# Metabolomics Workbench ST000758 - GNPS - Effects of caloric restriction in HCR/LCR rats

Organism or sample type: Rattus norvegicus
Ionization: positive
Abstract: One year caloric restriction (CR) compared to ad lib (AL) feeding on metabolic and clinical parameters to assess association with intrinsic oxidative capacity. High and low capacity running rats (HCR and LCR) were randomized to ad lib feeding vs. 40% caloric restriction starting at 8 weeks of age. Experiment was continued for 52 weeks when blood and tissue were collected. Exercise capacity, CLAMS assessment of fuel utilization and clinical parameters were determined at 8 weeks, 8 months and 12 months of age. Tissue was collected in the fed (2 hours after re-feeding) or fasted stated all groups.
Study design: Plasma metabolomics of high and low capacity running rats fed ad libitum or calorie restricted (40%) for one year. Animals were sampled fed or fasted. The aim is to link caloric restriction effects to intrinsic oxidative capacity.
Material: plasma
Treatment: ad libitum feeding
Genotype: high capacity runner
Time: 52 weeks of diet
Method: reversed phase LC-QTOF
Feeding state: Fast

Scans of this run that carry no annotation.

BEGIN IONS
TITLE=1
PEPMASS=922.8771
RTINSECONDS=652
74.0976 3
88.1135 7
515.4133 1
532.4329 1
551.4956 1
577.5178 1
579.5383 2
649.5188 1
887.7521 1
905.7816 1
922.8718 100
END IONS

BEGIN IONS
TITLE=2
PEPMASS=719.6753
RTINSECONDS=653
147.1166 2
161.1328 3
397.3823 74
398.3861 100
702.6250 2
END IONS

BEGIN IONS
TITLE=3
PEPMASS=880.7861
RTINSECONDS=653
551.5033 24
552.5067 3
577.5169 25
578.5210 65
579.5256 100
580.5349 63
581.5370 69
582.6179 3
605.5504 23
606.5507 69
607.5590 99
845.7894 3
863.8051 3
END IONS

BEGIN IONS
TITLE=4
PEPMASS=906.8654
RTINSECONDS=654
576.5073 8
577.5164 32
578.5203 12
579.5237 14
603.5326 22
604.5381 64
605.5437 98
606.5530 69
607.5583 100
608.5695 21
609.5705 24
632.5685 16
633.5768 35
889.8160 6
END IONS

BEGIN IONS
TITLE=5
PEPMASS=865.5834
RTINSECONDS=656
579.5344 100
579.5750 4
580.5342 3
745.5911 8
END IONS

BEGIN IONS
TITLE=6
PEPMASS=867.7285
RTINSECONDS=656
253.2526 5
254.2563 2
577.6724 3
578.6801 5
579.5322 87
580.5359 100
581.5399 4
581.7634 3
581.9093 4
581.9475 2
582.1144 9
582.3016 5
582.4824 3
865.0331 5
END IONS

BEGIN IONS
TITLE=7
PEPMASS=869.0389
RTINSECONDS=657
253.2524 2
579.5338 47
580.5364 99
581.5389 100
866.0317 3
END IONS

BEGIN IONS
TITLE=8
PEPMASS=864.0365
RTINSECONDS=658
561.5298 17
562.5269 29
563.5402 55
564.5427 100
565.5566 34
566.5605 77
578.5208 11
589.5543 29
590.5596 66
591.5646 10
592.5601 7
603.5370 10
604.5419 14
846.8002 33
END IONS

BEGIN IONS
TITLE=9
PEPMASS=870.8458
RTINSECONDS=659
579.5413 5
580.5374 29
581.5409 78
582.5444 100
583.5464 65
868.0429 2
END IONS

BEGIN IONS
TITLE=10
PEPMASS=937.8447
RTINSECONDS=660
88.1129 100
89.1164 10
934.8772 6
END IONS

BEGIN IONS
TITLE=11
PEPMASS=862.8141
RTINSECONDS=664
369.3526 3
561.5228 16
563.5410 18
565.5546 79
575.4979 12
577.5281 4
589.5529 59
591.5643 8
603.5386 7
605.5375 3
617.5753 4
827.8721 5
845.7870 13
862.8217 100
END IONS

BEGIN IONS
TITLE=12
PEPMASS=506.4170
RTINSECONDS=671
88.1128 15
102.1251 4
116.1437 100
405.2512 4
END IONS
